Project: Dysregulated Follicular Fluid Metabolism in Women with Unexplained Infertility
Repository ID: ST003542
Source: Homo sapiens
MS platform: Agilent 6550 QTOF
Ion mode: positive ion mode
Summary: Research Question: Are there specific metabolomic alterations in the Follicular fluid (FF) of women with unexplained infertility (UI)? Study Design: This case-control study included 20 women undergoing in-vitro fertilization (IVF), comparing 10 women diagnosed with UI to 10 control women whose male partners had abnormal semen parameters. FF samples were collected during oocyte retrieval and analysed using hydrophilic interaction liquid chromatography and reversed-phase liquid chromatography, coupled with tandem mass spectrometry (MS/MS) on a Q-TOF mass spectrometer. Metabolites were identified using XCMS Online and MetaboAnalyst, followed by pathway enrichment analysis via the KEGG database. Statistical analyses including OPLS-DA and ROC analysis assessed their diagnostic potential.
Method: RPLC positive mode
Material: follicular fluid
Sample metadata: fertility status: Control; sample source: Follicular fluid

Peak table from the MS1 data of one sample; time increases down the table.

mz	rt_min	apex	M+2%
768.992	10.72	2.5e4	-
972.706	10.72	2.3e4	-
862.566	10.72	2.3e4	-
568.420	10.72	2.3e4	-
746.979	10.72	2.0e4	-
692.479	10.72	1.8e4	-
758.001	10.72	1.8e4	-
885.075	10.72	1.6e4	-
735.988	10.72	1.5e4	-
724.966	10.72	1.4e4	-
864.627	10.72	1.3e4	-
713.976	10.72	1.1e4	-
736.580	10.72	9.6e3	-
914.613	10.72	9.3e3	-
648.458	10.72	9.0e3	-
821.018	10.72	9.0e3	-
776.565	10.72	8.1e3	-
719.558	10.72	7.8e3	-
835.032	10.76	3.2e4	-
996.707	10.76	3.0e4	37
813.018	10.76	3.0e4	-
791.005	10.76	3.0e4	-
952.681	10.76	2.7e4	-
857.045	10.76	2.6e4	-
714.491	10.76	2.5e4	-
824.631	10.76	2.3e4	-
780.015	10.76	2.0e4	-
908.654	10.76	1.9e4	-
802.027	10.76	1.9e4	-
824.040	10.76	1.9e4	-
537.528	10.76	1.8e4	-
906.593	10.76	1.3e4	-
928.605	10.76	1.1e4	-
750.003	10.76	1.0e4	-
782.033	10.76	9.5e3	-
727.990	10.76	8.3e3	-
951.115	10.76	6.0e3	-
942.619	10.82	3.3e4	-
772.531	10.82	3.3e4	-
868.657	10.82	2.6e4	-
912.684	10.82	2.4e4	-
879.058	10.82	2.1e4	-
956.710	10.82	2.1e4	-
964.630	10.82	2.1e4	-
727.560	10.82	1.9e4	-
846.054	10.82	1.8e4	-
901.070	10.82	1.7e4	-
871.059	10.82	1.6e4	-
816.041	10.82	1.6e4	-
728.505	10.82	1.5e4	-
893.072	10.82	1.5e4	-
794.028	10.82	1.4e4	-
751.019	10.82	1.4e4	-
868.068	10.82	1.4e4	-
772.015	10.82	1.3e4	-
923.084	10.82	1.1e4	-
890.080	10.82	1.1e4	-
915.086	10.82	1.0e4	-
584.548	10.82	8.3e3	-
945.097	10.82	7.9e3	-
912.094	10.82	7.8e3	-
794.544	10.87	3.7e4	-
904.607	10.87	3.0e4	-
956.632	10.87	2.7e4	-
754.528	10.87	2.5e4	-
926.622	10.87	2.3e4	-
740.513	10.87	2.0e4	-
764.521	10.87	1.9e4	-
978.646	10.87	1.7e4	-
980.711	10.87	1.7e4	-
838.054	10.87	1.4e4	-
986.647	10.87	1.4e4	-
716.514	10.87	1.4e4	-
860.066	10.87	1.3e4	-
607.384	10.87	1.3e4	-
936.685	10.87	1.3e4	-
882.080	10.87	1.1e4	-
940.715	10.87	1.0e4	-
896.690	10.87	9.9e3	-
778.531	10.87	9.5e3	-
852.663	10.87	8.3e3	-
892.658	10.87	7.8e3	-
904.095	10.87	7.8e3	-
775.541	10.87	7.3e3	-
937.099	10.87	6.9e3	-
764.015	10.87	6.8e3	-
575.495	10.87	6.4e3	-
926.107	10.87	5.8e3	-
715.563	10.87	4.8e3	-
724.522	10.91	3.7e4	-
748.519	10.91	2.8e4	-
830.564	10.91	2.7e4	-
948.633	10.91	1.8e4	-
852.583	10.91	1.7e4	-
874.593	10.91	1.6e4	-
706.528	10.91	1.6e4	-
896.608	10.91	1.6e4	-
918.621	10.91	1.2e4	-
831.072	10.91	1.1e4	-
809.059	10.91	1.0e4	-
